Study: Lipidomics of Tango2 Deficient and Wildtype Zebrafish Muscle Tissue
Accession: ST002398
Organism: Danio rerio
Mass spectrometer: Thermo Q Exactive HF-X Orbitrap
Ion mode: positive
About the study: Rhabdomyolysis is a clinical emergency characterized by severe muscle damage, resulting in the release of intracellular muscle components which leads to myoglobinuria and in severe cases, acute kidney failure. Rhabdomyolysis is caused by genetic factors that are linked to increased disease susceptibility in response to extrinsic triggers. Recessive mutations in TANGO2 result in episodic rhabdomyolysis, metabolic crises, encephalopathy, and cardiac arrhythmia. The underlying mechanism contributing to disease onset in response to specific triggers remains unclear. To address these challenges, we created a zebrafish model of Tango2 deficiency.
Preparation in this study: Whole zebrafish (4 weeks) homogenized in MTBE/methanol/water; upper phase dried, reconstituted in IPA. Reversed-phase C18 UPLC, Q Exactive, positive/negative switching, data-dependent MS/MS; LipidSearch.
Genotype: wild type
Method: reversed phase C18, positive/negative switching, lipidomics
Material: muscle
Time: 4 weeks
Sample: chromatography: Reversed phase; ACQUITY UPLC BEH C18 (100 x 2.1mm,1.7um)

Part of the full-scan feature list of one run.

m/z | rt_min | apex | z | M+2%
1131.317 | 14.79 | 4.3e6 | 1 | -
615.535 | 14.81 | 2.9e7 | 1 | -
1026.850 | 14.81 | 1.3e7 | 1 | -
677.551 | 14.81 | 9.5e6 | - | -
1692.500 | 14.81 | 8.5e6 | - | -
988.835 | 14.81 | 6.3e6 | - | -
980.278 | 14.81 | 4.6e6 | - | -
811.639 | 14.81 | 4.3e6 | - | -
1278.356 | 14.81 | 3.8e6 | - | -
617.550 | 14.83 | 4.2e7 | 1 | 14
1744.535 | 14.83 | 1.0e7 | - | -
933.734 | 14.83 | 4.8e6 | - | -
1454.007 | 14.83 | 4.7e6 | - | -
828.792 | 14.86 | 3.0e7 | - | -
831.743 | 14.86 | 2.2e7 | - | -
569.541 | 14.86 | 1.6e7 | - | -
869.702 | 14.86 | 1.5e7 | - | -
827.710 | 14.86 | 1.4e7 | 1 | -
1770.551 | 14.86 | 5.2e6 | - | -
1574.427 | 14.86 | 3.8e6 | - | -
1679.509 | 14.88 | 1.5e7 | 1 | 91
865.764 | 14.88 | 1.4e7 | - | -
1654.493 | 14.88 | 7.3e6 | 1 | -
263.237 | 14.88 | 6.0e6 | - | -
1731.539 | 14.90 | 3.3e7 | 1 | 88
1705.523 | 14.90 | 2.7e7 | 1 | 69
839.750 | 14.90 | 1.9e7 | 1 | -
265.253 | 14.90 | 8.1e6 | - | -
1721.524 | 14.90 | 7.8e6 | - | -
1710.484 | 14.90 | 4.2e6 | 1 | -
319.263 | 14.90 | 3.3e6 | - | -
854.729 | 14.92 | 3.4e7 | - | -
895.715 | 14.92 | 2.5e7 | 1 | -
870.705 | 14.92 | 7.4e6 | - | -
905.808 | 14.92 | 6.2e6 | - | -
813.735 | 14.92 | 4.9e6 | - | -
931.772 | 14.95 | 2.7e7 | 1 | -
1668.502 | 14.95 | 4.9e6 | 1 | -
527.482 | 14.95 | 3.3e6 | - | -
921.731 | 14.97 | 3.4e7 | 1 | 24
940.805 | 14.97 | 2.9e7 | - | -
1757.557 | 14.97 | 2.6e7 | 1 | 71
866.764 | 14.97 | 1.6e7 | - | -
1783.570 | 14.97 | 1.3e7 | 1 | 89
1719.540 | 14.99 | 1.4e7 | 1 | 76
261.221 | 14.99 | 1.4e7 | - | -
957.832 | 14.99 | 1.3e7 | - | -
341.305 | 14.99 | 8.1e6 | - | -
1693.522 | 14.99 | 7.5e6 | 1 | 99
960.809 | 14.99 | 4.0e6 | - | -
1762.512 | 14.99 | 4.0e6 | 1 | -
933.789 | 15.01 | 3.0e7 | 1 | -
649.519 | 15.01 | 1.6e7 | 1 | -
955.774 | 15.01 | 1.5e7 | 1 | -
1745.554 | 15.01 | 1.3e7 | 1 | -
655.566 | 15.01 | 1.2e7 | - | -
1772.566 | 15.01 | 1.1e7 | 1 | -
931.817 | 15.01 | 1.0e7 | - | -
1760.566 | 15.01 | 8.8e6 | - | -
651.535 | 15.04 | 3.5e7 | 1 | -
1002.849 | 15.04 | 3.3e7 | 1 | -
1734.551 | 15.04 | 1.1e7 | - | -
1515.464 | 15.04 | 7.3e6 | - | -
1724.490 | 15.04 | 6.1e6 | - | -
819.741 | 15.04 | 2.7e6 | - | -
561.488 | 15.06 | 3.5e7 | - | -
1708.539 | 15.06 | 1.4e7 | - | -
679.566 | 15.06 | 1.3e7 | 1 | -
1682.521 | 15.06 | 1.0e7 | - | -
980.279 | 15.06 | 5.1e6 | - | -
1750.513 | 15.06 | 4.2e6 | - | -
827.750 | 15.06 | 3.8e6 | - | -
1647.453 | 15.06 | 3.6e6 | 1 | -
818.722 | 15.06 | 3.4e6 | - | -
841.726 | 15.08 | 3.1e7 | 1 | 25
845.759 | 15.08 | 1.7e7 | - | -
1028.864 | 15.08 | 1.5e7 | 1 | -
535.473 | 15.08 | 1.4e7 | 1 | -
918.814 | 15.08 | 1.3e7 | 1 | -
975.801 | 15.08 | 1.2e7 | - | -
961.822 | 15.08 | 1.2e7 | - | -
970.840 | 15.08 | 1.0e7 | 1 | -
903.740 | 15.08 | 9.6e6 | - | -
545.457 | 15.08 | 5.1e6 | - | -
1712.500 | 15.08 | 4.9e6 | 1 | -
1736.554 | 15.08 | 4.7e6 | - | -
1739.515 | 15.08 | 4.7e6 | - | -
1078.880 | 15.08 | 4.2e6 | - | -
645.546 | 15.08 | 4.0e6 | - | -
1499.409 | 15.08 | 3.9e6 | - | -
734.569 | 15.08 | 3.5e6 | - | -
935.806 | 15.10 | 4.2e7 | - | -
909.732 | 15.10 | 2.7e7 | 1 | 24
944.827 | 15.10 | 2.1e7 | 1 | 26
595.472 | 15.10 | 2.0e7 | 1 | -
857.701 | 15.10 | 7.6e6 | - | -
853.767 | 15.10 | 5.8e6 | - | -
815.711 | 15.10 | 5.5e6 | 1 | -
1203.337 | 15.10 | 5.3e6 | - | -
333.279 | 15.10 | 4.8e6 | - | -
1047.007 | 15.10 | 4.5e6 | - | -
327.290 | 15.10 | 4.2e6 | - | -
1670.515 | 15.10 | 3.9e6 | - | -
1277.355 | 15.10 | 3.8e6 | - | -
861.656 | 15.10 | 3.7e6 | - | -
852.716 | 15.10 | 3.6e6 | - | -
1575.432 | 15.10 | 3.5e6 | - | -
965.759 | 15.10 | 3.2e6 | - | -
1451.993 | 15.10 | 3.2e6 | - | -
865.721 | 15.10 | 2.7e6 | - | -
964.834 | 15.12 | 4.6e7 | 1 | -
657.582 | 15.12 | 3.2e7 | - | -
653.550 | 15.12 | 2.6e7 | 1 | -
369.352 | 15.12 | 2.3e7 | 1 | -
957.787 | 15.12 | 2.2e7 | 1 | -
883.716 | 15.12 | 1.6e7 | 1 | -
562.492 | 15.12 | 1.6e7 | - | -
717.617 | 15.12 | 1.1e7 | 1 | -
943.772 | 15.12 | 7.0e6 | 1 | -
973.759 | 15.12 | 6.4e6 | - | -
946.788 | 15.12 | 5.8e6 | 1 | -
685.624 | 15.12 | 5.8e6 | - | -
983.805 | 15.12 | 5.2e6 | 1 | -
1697.532 | 15.12 | 5.0e6 | - | -
681.584 | 15.12 | 4.1e6 | - | -
919.718 | 15.12 | 3.7e6 | - | -
974.818 | 15.12 | 2.6e6 | - | -
619.566 | 15.15 | 4.2e7 | 1 | 11
919.773 | 15.15 | 2.9e7 | 1 | -
1005.867 | 15.15 | 1.8e7 | - | -
935.748 | 15.15 | 9.5e6 | 1 | -
1030.876 | 15.15 | 7.2e6 | 1 | -
637.519 | 15.15 | 6.8e6 | - | -
1722.552 | 15.15 | 6.4e6 | - | -
813.654 | 15.15 | 5.9e6 | 1 | -
811.640 | 15.15 | 5.5e6 | - | -
982.847 | 15.15 | 5.0e6 | - | -
1752.527 | 15.15 | 4.0e6 | 1 | -
660.600 | 15.15 | 3.8e6 | - | -
1501.413 | 15.15 | 3.8e6 | - | -
1425.394 | 15.15 | 3.5e6 | - | -
586.491 | 15.15 | 3.3e6 | - | -
1090.873 | 15.15 | 3.2e6 | - | -
966.847 | 15.17 | 3.6e7 | 1 | 28
990.848 | 15.17 | 1.5e7 | 1 | -
645.581 | 15.17 | 8.9e6 | 1 | -
641.550 | 15.17 | 7.9e6 | 1 | -
1748.564 | 15.17 | 7.5e6 | - | -
947.746 | 15.17 | 6.3e6 | - | -
1080.891 | 15.17 | 4.1e6 | - | -
923.747 | 15.19 | 3.7e7 | 1 | 23
958.842 | 15.19 | 1.8e7 | 1 | -
1163.090 | 15.19 | 1.7e7 | 1 | 41
945.784 | 15.19 | 5.3e6 | - | -
972.898 | 15.19 | 5.3e6 | - | -
644.570 | 15.19 | 4.2e6 | - | -
981.279 | 15.19 | 3.8e6 | - | -
686.629 | 15.19 | 2.8e6 | - | -
897.731 | 15.21 | 3.7e7 | 1 | 24
932.829 | 15.21 | 2.0e7 | 1 | 18
1751.581 | 15.21 | 1.2e7 | - | -
1787.603 | 15.21 | 9.4e6 | 1 | 75
1766.544 | 15.21 | 8.5e6 | 1 | 92
946.878 | 15.21 | 6.0e6 | - | -
664.458 | 15.21 | 5.3e6 | - | -
893.805 | 15.21 | 4.8e6 | - | -
340.293 | 15.21 | 4.8e6 | - | -
963.906 | 15.21 | 4.2e6 | - | -
865.785 | 15.24 | 3.2e7 | 1 | 38
1740.528 | 15.24 | 1.0e7 | 1 | -
1735.571 | 15.26 | 4.5e7 | 1 | 74
1761.586 | 15.26 | 3.1e7 | 1 | 72
839.766 | 15.26 | 1.9e7 | 1 | 65
218.847 | 15.26 | 1.1e7 | - | -
265.253 | 15.26 | 6.9e6 | - | -
920.860 | 15.26 | 5.1e6 | - | -
815.750 | 15.26 | 3.2e6 | - | -
256.263 | 15.26 | 2.9e6 | - | -
1709.555 | 15.28 | 4.4e7 | 1 | 76
1683.541 | 15.28 | 2.7e7 | 1 | 67
833.759 | 15.28 | 1.7e7 | - | -
1724.570 | 15.28 | 1.1e7 | 1 | 85
1714.514 | 15.28 | 8.0e6 | 1 | 89
607.392 | 15.28 | 4.0e6 | - | -
871.716 | 15.30 | 2.5e7 | 1 | -
829.726 | 15.30 | 1.7e7 | 1 | -
1698.546 | 15.30 | 1.2e7 | 1 | 62
1672.528 | 15.30 | 7.9e6 | 1 | -
1657.527 | 15.30 | 7.9e6 | - | -
1688.495 | 15.30 | 7.0e6 | 1 | -
907.823 | 15.30 | 6.7e6 | - | -
845.701 | 15.30 | 4.0e6 | - | -
218.853 | 15.32 | 1.4e7 | - | -
1752.582 | 15.32 | 6.7e6 | - | -
582.544 | 15.32 | 3.7e6 | - | -
263.237 | 15.32 | 3.5e6 | - | -
627.535 | 15.35 | 5.2e7 | 1 | -
911.806 | 15.37 | 5.5e7 | - | -
933.788 | 15.37 | 4.3e7 | 1 | -
949.760 | 15.37 | 1.2e7 | 1 | -
